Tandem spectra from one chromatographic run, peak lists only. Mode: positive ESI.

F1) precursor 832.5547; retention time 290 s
strong (>30%): 299.2565 440.2761
medium (5-30%): 422.2651 300.2608 441.2788 379.2216 268.2629
weak (<5%): 423.2694 216.0623 155.0085 357.2785 442.2817 437.1881 301.2634 229.0459 380.2281 198.0521 401.3405 269.2632 424.2671

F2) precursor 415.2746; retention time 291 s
strong (>30%): 413.2643 415.2793
medium (5-30%): 247.1698 135.1144 357.2766 161.1314 119.0836 147.1166 201.1606 133.0984 355.2632 221.1519 337.2468 273.2187 215.1780 255.2050 107.0823 151.1080 199.1465 313.2155 105.0693 211.1404 222.1575 356.2739 173.1305 183.1135 338.2542 203.1382

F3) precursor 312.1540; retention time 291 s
strong (>30%): 169.0634 141.0683 227.0705 197.0590
medium (5-30%): 199.0748 170.0666 131.0477 103.0529 228.0737 142.0721 112.0749 198.0631 200.0782
weak (<5%): 159.0428 138.0891 115.0522 164.1035 161.0569 185.0562 132.0527 135.0433 152.1040 143.0766 149.0237 168.0558 162.0594 171.0748 157.0661

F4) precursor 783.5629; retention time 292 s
strong (>30%): 357.2780 355.2613 373.2731 337.2502
medium (5-30%): 356.2667 358.2802 374.2758 339.2662 215.1779 338.2547 319.2397
weak (<5%): 221.1528 189.1623 195.1393 321.2557 243.2082 247.1667 229.1938 235.1693 147.1176 275.1978 181.1191 255.1753 359.2847 161.1293 375.2851 213.1678 167.1025

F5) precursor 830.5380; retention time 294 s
strong (>30%): 299.2567 440.2770
medium (5-30%): 300.2583 422.2662 441.2783 268.2614 216.0637 379.2193
weak (<5%): 670.4312 423.2573 442.2848 383.3290 155.0118 357.2810 501.3528 437.1892 173.0219 394.2579 413.2720 425.2851 438.1835 387.1948 193.1234 116.0698 735.3963 424.2779 81.9433 191.1360

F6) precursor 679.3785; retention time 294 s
strong (>30%): 263.2361 337.2716 245.2254
medium (5-30%): 264.2382 246.2281 149.1303 109.1012 161.1316 175.1461 338.2727 123.1150 165.1653 189.1629 163.1457 179.1762 147.1157 95.0841 133.0975 135.1170 151.1470 121.0994 137.1301
weak (<5%): 207.1757 163.0601 97.1007 151.1074 177.1650 107.0826

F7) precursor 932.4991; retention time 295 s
strong (>30%): 187.1066
medium (5-30%): 484.2191 371.1382 597.3032 129.0989 209.0929 188.1098 499.2806 298.1405 316.1475 456.2231 86.0928 428.2513
weak (<5%): 311.1667 136.0736 485.2224 737.3583 155.0632 479.1837 286.1531 462.2560 598.3154 826.4084 215.1453 683.4052 260.1579 666.3294 212.1061

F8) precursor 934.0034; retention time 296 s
strong (>30%): 187.1065 371.1362 484.2209
medium (5-30%): 456.2265 597.3062 86.0933 129.1002 343.1433 188.1101 274.0831 209.0954 737.3598 683.4075 372.1427 485.2274 171.1111 598.3113 341.2146 481.2764 486.2135 211.1466 826.4064 600.3237 300.1515 499.2896 612.3799 203.1358 912.5102

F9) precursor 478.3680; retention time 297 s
strong (>30%): 104.1046 478.3738 165.0878
medium (5-30%): 132.0992 205.1219 189.1278 149.0956 431.2529 166.0950 121.0985 317.1428 171.1101 339.2093 299.2524 181.1308 191.1042 337.2657 105.0973 133.1053

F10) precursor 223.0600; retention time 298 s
strong (>30%): 209.0126 207.0317 191.0017
medium (5-30%): 102.9463 171.0113 169.0318 118.0400 211.0103 101.9489 155.0251

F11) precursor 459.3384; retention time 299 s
strong (>30%): 419.2140 299.2553 177.1621 435.1809
medium (5-30%): 228.9801 195.0014 189.1637 436.1864 308.9502 364.9704 417.1751 121.0962 136.9295 201.1614 401.2057 290.9319 147.1171 178.1644 205.1549 453.1835 187.1449 210.9674 154.9422 339.2431 175.1486 161.1305 190.9591 395.3297

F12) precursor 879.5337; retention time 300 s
strong (>30%): 299.2579 440.2772
medium (5-30%): 422.2647 300.2601 441.2792 379.2253 423.2721
weak (<5%): 155.0097 268.2645 216.0652 424.2749 301.2662 442.2777 619.2350 877.4957 380.2293 269.2681 101.0557 300.1959 569.2723 127.1465 221.0685 226.2260

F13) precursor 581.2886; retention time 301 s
strong (>30%): 263.2354 245.2249 337.2726
medium (5-30%): 161.1315 109.0990 264.2378 175.1458 95.0842 338.2761 123.1154 246.2269 135.1167 147.1148 151.1466 163.1470 133.1004 189.1629 149.1302 121.0982
weak (<5%): 165.1621 191.0009 119.0825 162.1331 81.0667 96.0858 179.1790 176.1510 139.1106

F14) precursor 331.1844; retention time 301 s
strong (>30%): 215.1059 285.1841 225.1268 267.1719
medium (5-30%): 191.1062 243.1361 197.0956 173.0582 229.1209 216.1086 203.1048 217.1216 205.1202 286.1867 149.0581 211.1114 245.1520 187.0741 183.0790 242.1292 165.0890 169.0987 157.0640 268.1746 261.1102 199.1111
weak (<5%): 198.0989 200.0810

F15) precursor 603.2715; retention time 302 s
strong (>30%): 377.2629
medium (5-30%): 378.2689 249.0029 469.2920 230.9946 341.0533 214.0444 212.9835 149.0231 377.2197
weak (<5%): 505.3017 338.2744 239.1216 169.0549 206.9907 339.2213 600.4184 585.2786

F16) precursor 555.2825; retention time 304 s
strong (>30%): 155.0101 313.2689
medium (5-30%): 98.9828 314.2767 180.0976
weak (<5%): 198.9738 349.2699 553.3691 80.9722 196.0789 154.8593 94.0702 147.1140 209.0754 165.0875 178.0815 201.1611 224.0546

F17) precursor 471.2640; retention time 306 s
strong (>30%): 299.2592
medium (5-30%): 300.2615 155.0095 405.1624 95.0859 243.2339 201.1628 98.9837 187.1488 191.1786 225.2147 109.0988 247.0598 160.1238
weak (<5%): 203.1779 226.2293 189.1616 351.1281 145.0993 165.0897 281.1673 189.1294 81.0711 229.1231 297.0160 273.2275 202.1638 219.1673

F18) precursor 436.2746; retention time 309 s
strong (>30%): 264.2663 282.2809
medium (5-30%): 265.2720 121.1003 95.0835 333.1734 283.2845 362.2401 110.0947 418.2702 436.2754 155.0095 151.0514 363.2446 98.9856 182.1919
weak (<5%): 162.1381 84.0782 108.0821 246.1597 93.0689 255.1835 195.1118 145.0948 315.1719 352.2613 110.0701 97.0971

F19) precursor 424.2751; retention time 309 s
strong (>30%): 252.2661
medium (5-30%): 322.3094 253.2690 270.2809 266.2811 145.1028 108.0441 313.2007 406.2715 158.1055 173.1049 189.1151 150.0778 309.1647 203.1768 251.1717 155.0032 274.1297 255.2157 350.2415 122.1043 330.9878 225.1194 397.1822 317.1792 339.2231 203.1425

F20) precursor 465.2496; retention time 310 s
strong (>30%): 325.2710 155.0083 151.0749 311.2555
medium (5-30%): 98.9819 326.2805 191.1046 237.2187 121.1030 135.1168 110.0973 149.1301 163.1426 312.2592 187.1135 149.0981 177.1685 166.1128 173.1344 325.2154 93.0695 165.0863 294.2816 152.0745 288.2373 201.1701
weak (<5%): 109.1015 111.1164

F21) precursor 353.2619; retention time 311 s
strong (>30%): 261.2197 109.0993 131.0842 121.0998 149.1314 135.1164 107.0855 95.0834 119.0843 145.1004
medium (5-30%): 159.1174 93.0683 133.1013 187.1468 163.1462 105.0676 161.1317 91.0522 243.2096 117.0684 173.1313 147.1151 262.2235 175.1472 123.1153 81.0671 201.1660 205.1567

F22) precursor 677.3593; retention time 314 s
strong (>30%): 515.3180
medium (5-30%): 365.1036 516.3241 421.1333 347.0988 674.3832 674.8539
weak (<5%): 321.0381 341.2694 109.0992 675.4000 335.2244 184.0720 367.1174 437.2036 110.0247 347.1827

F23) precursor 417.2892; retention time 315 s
strong (>30%): 145.0586 106.0480 237.2217 266.2463
medium (5-30%): 161.1303 116.0306 135.1160 381.2739 107.0843 147.1187 97.0632 219.2073 273.2202 238.2276 399.3227 133.1013 145.0995 149.1281 159.1168 284.2579 215.1753 121.1000 163.0624 151.1412 83.0772 213.1618 227.1765 312.2498

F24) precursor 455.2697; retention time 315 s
strong (>30%): 155.0090 98.9829
medium (5-30%): 187.1457 191.1773 203.1784 189.1634 201.1628 219.1767 159.1135 175.1471 173.0207 205.1615 199.1476 156.0119 188.1482 205.1927 137.0565 177.1600 161.1285 145.0994 137.1328 147.1160
weak (<5%): 215.1748 173.1318 409.3514 217.1573 168.0998 135.1158

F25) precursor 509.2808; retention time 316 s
strong (>30%): 337.2718 155.0113
medium (5-30%): 338.2774 98.9808 109.1009 184.0737 133.0998 173.0172 245.2209 123.1117 119.0834 79.0477 135.1152 263.2367 81.0682 195.0010 267.1127 247.0626 107.0838 86.0965 185.1348 220.1008 177.1687 163.1403 194.1606 175.1481 493.3372 401.2329

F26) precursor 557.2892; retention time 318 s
strong (>30%): 313.2729 239.2361
medium (5-30%): 314.2751 257.2457 95.0838 109.0998 240.2412 190.9997 123.1160
weak (<5%): 137.1311 221.2259 258.2522 315.2794 109.0255 151.1485 97.0999 165.1619 110.0331 111.0422 331.2813 96.0886 81.0695 111.1160 127.0370 124.1198 222.2299

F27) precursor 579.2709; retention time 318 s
strong (>30%): 353.2658
medium (5-30%): 354.2692 249.0040 230.9929 579.2791 341.0496
weak (<5%): 395.2799 212.9835 115.0363 250.0057 149.0179 313.2813 445.2912 355.2747 146.9703 481.3049 239.2410 241.2506 323.0447 482.3177 155.0677 176.9845 239.0076 561.2684 562.2673 133.0980 462.2867

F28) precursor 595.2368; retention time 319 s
strong (>30%): 595.2453 300.9902 282.9789
medium (5-30%): 264.9678 313.2020 331.2136 201.0079 182.9946 357.0106 375.0221 246.9597 219.0161 369.2278
weak (<5%): 535.2218 301.9886 536.2309 577.2388 284.9771 467.2042 240.9716 387.2427 144.9771 242.9771 143.0006 220.0177 283.9781 305.9956 296.9933

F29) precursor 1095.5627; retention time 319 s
strong (>30%): 539.2871
medium (5-30%): 239.2355 540.2908 313.2719 541.2879 191.0001
weak (<5%): 240.2393 257.2461 209.0093 314.2755 127.0372 221.2276 123.1163 151.0053 542.2897 265.0379 111.0433 109.0260 155.0696

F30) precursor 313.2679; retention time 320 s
strong (>30%): 187.1092
medium (5-30%): 199.1114 171.0794 313.2704 209.1267 294.2119 188.1211 213.1255 251.1794 139.0727 147.1128 93.0650 141.0667 226.1369 201.1204 293.2137 83.0522 105.0669 211.1174 181.0978 131.0765 161.0988

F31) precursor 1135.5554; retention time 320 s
strong (>30%): 579.2791 353.2646
medium (5-30%): 580.2825 354.2675 581.2815
weak (<5%): 341.0494 249.0042 230.9941 561.2731 313.2707 331.2819 562.2676 343.0406 355.2712 395.2762 332.2892 597.2754

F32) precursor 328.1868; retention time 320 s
strong (>30%): 131.0479 103.0535
medium (5-30%): 135.0435 161.0565 132.0485
weak (<5%): 187.0724 171.1180 167.1283 131.0207 152.1057 209.1137

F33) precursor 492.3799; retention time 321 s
strong (>30%): 104.1056
medium (5-30%): 132.1006 161.1313 165.0905 133.0990
weak (<5%): 255.2167 165.0733 165.1303 132.0770 181.0857 121.0606 105.1087 166.0939 229.1235 124.1235 137.0942 175.0714

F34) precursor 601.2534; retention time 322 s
strong (>30%): 601.2591
medium (5-30%): 288.1567 270.9859 112.0708 558.0275 599.2428 227.0666 598.2365
weak (<5%): 335.1857 307.0137 203.0712 211.1459 169.0688 175.1476 282.2762 158.9939 201.1642 162.1097 476.3128 267.1202 288.9990 198.9644 269.0951 338.2169 459.2726 147.1139 185.1276 189.1230

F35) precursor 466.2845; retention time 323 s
strong (>30%): 325.2723
medium (5-30%): 294.2769 326.2770 151.0717 98.9841 327.2718 173.0206 191.1068 135.1140 107.0828 155.0098 251.2401
weak (<5%): 125.0989 257.1475 325.1730 295.2848 184.0756 152.0795 175.1417 173.1237 124.0189 153.0545 109.0975 203.0976 147.1209 173.0914 94.0735 185.0757

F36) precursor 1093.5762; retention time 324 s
strong (>30%): 539.2867 537.3027 239.2363
medium (5-30%): 540.2863 313.2718 538.3082 257.2479 190.9997
weak (<5%): 541.2832 209.0081 240.2422 539.2147 601.2635 155.0705 109.0287 595.2426 353.2587 95.0848 123.1147 283.0585 355.2812 538.2277 391.6990 172.9906 397.3058 314.2752 159.0650 137.1282

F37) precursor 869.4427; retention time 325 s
strong (>30%): 595.2448 596.2496
medium (5-30%): 613.2533 597.2469 282.9839 614.2501 264.9683 300.9934
weak (<5%): 636.2633 191.1182 155.0702 309.1270 187.1143 137.1311 595.0877 246.9580 469.3038 577.2239 438.4759

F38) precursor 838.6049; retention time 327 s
strong (>30%): 838.6168
medium (5-30%): 255.2100 820.6085
weak (<5%): 161.1324 256.2105 114.0915 121.0980 126.1255 145.0999 695.4822 261.2223 147.1175 821.6135 259.2018 165.1263 273.2204 107.0840 159.1168 127.1099 135.1159 173.1291 175.1437 162.1261 423.2705 416.3517 696.4951 263.2297 597.2518

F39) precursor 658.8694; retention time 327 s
strong (>30%): 416.3535 161.1294 650.3745 255.2108 649.8711 479.1303 417.3654 313.2780
medium (5-30%): 147.1163 329.0849 114.0910 601.2707 587.8101 650.8779 127.0303 239.2383 587.3159 97.0284 139.1128 107.0837 173.1296 162.1329 130.0880 256.2146 145.0454 121.0940 153.1247 376.9882

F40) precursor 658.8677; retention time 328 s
strong (>30%): 416.3501 161.1303 313.2730 649.8646 479.1357 107.0847 417.3504 650.3686
medium (5-30%): 115.0386 261.2238 601.2665 145.0986 119.0839 159.1179 299.1405 314.2782 121.0990 114.0915 587.3096 123.1135 329.0878 163.1515 145.0494 587.8083 622.0184 255.2092 126.1289 239.2334

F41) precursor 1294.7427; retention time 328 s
strong (>30%): 416.3511 398.3458 255.2066 417.3549 273.2195 155.0690 838.6197 405.2630 423.2726
medium (5-30%): 261.2210 399.3461 173.0827 387.2521 147.1184 145.0485 839.6122 380.3312 114.0903 205.1021 97.0285 274.2250 424.2843 201.1135 1276.7535 454.3209 369.2395 187.1458 1185.0142

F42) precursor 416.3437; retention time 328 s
strong (>30%): 273.2212 255.2066 161.1319 398.3399
medium (5-30%): 399.3384 135.0815 159.1156 175.1104 105.0691 176.1105 114.0882 147.1135 151.1176 217.1875 163.1164 187.1537 285.1277 199.1490 414.3311 213.1649 162.1374 227.1808 115.0944 274.2261 339.2209 135.1136 313.2150 145.1006

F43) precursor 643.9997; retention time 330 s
strong (>30%): 203.0514 465.3695
medium (5-30%): 622.0250 466.3737 158.9977 155.0729 98.9734 643.9991 137.1356
weak (<5%): 204.0603 188.0963 137.0565 197.0782 313.1696 314.0819 449.2242 416.3588 602.0370 540.0041 139.1095

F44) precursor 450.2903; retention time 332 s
strong (>30%): 278.2827 296.2930
medium (5-30%): 165.0897 313.2723 279.2832 348.3280 432.2914 104.1032 307.2442 376.2417 376.2686 97.1003 133.1005 433.2972 155.0068 430.3453
weak (<5%): 175.1138 263.1975 151.0750 278.2364 215.1462 377.2751 285.1655

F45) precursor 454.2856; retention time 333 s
strong (>30%): 313.2729
medium (5-30%): 314.2764 282.2783
weak (<5%): 155.0088 283.2810 239.2356 315.2784 257.2464 173.0186 98.9825 95.0833 109.1002 216.0641

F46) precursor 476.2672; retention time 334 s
strong (>30%): 433.2315 165.0892 313.2736
medium (5-30%): 434.2365 195.0020 449.1956 314.2767 415.2223 120.9633 308.9436 166.0929 228.9765 364.9741
weak (<5%): 467.2028 353.2704 476.2714 450.1980 136.9273 431.1819 210.9685 176.9901 192.9600 270.9330 354.2798 137.0922 164.0059 149.1309 468.2175

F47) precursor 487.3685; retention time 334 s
strong (>30%): 487.3750 313.2736
medium (5-30%): 314.2769 485.3351 257.1492
weak (<5%): 155.0128 165.0919 131.0863 137.1271 449.2059 98.9830 173.0198 213.9535 485.3865 140.0620 485.2224 230.0524

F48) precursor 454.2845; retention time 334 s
strong (>30%): 313.2726
medium (5-30%): 314.2757 282.2781
weak (<5%): 155.0099 239.2355 283.2806 98.9829 315.2802 109.0992 95.0837 257.2456 216.0615 173.0194 123.1151

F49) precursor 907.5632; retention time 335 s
strong (>30%): 313.2728 454.2916
medium (5-30%): 436.2814 314.2762 455.2958 393.2382 282.2772 437.2843 216.0625
weak (<5%): 155.0094 315.2807 394.2440 456.2971 198.0519 438.2904 239.2352

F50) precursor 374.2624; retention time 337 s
strong (>30%): 123.0425
medium (5-30%): 374.2664 163.0742 149.0590 124.0454 107.0487
weak (<5%): 301.1743 133.0632 95.0812 119.0846 107.0839 161.1339 137.0588 131.0465 147.0780 145.0664 131.0834 91.0489 149.1352 157.0661 109.0971 161.0964 321.2594 95.0459 105.0685 169.1031 161.0589 177.0900

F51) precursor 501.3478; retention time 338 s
strong (>30%): 501.3534
medium (5-30%): 337.2691 104.1057 499.3654 317.1770 335.2523 203.0688
weak (<5%): 200.9822 132.0992 218.9957 498.3209 164.9643 483.3389 338.2679 190.9631 185.0722 471.1838 246.9890 339.2253 186.0732 335.1869 161.1099 175.1394 204.0809 109.1025 331.2248 498.3982 239.1375

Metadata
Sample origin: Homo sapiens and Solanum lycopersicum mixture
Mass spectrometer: maXis
Preparation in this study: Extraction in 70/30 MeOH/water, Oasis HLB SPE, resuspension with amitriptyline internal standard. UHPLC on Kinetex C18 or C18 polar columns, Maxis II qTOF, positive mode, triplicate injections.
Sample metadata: extract: 70/30 methanol/water, SPE Oasis HLB; serum percent: 0; material: mixture of human serum (NIST SRM 1950), human fecal extracts and tomato seedling extract
Data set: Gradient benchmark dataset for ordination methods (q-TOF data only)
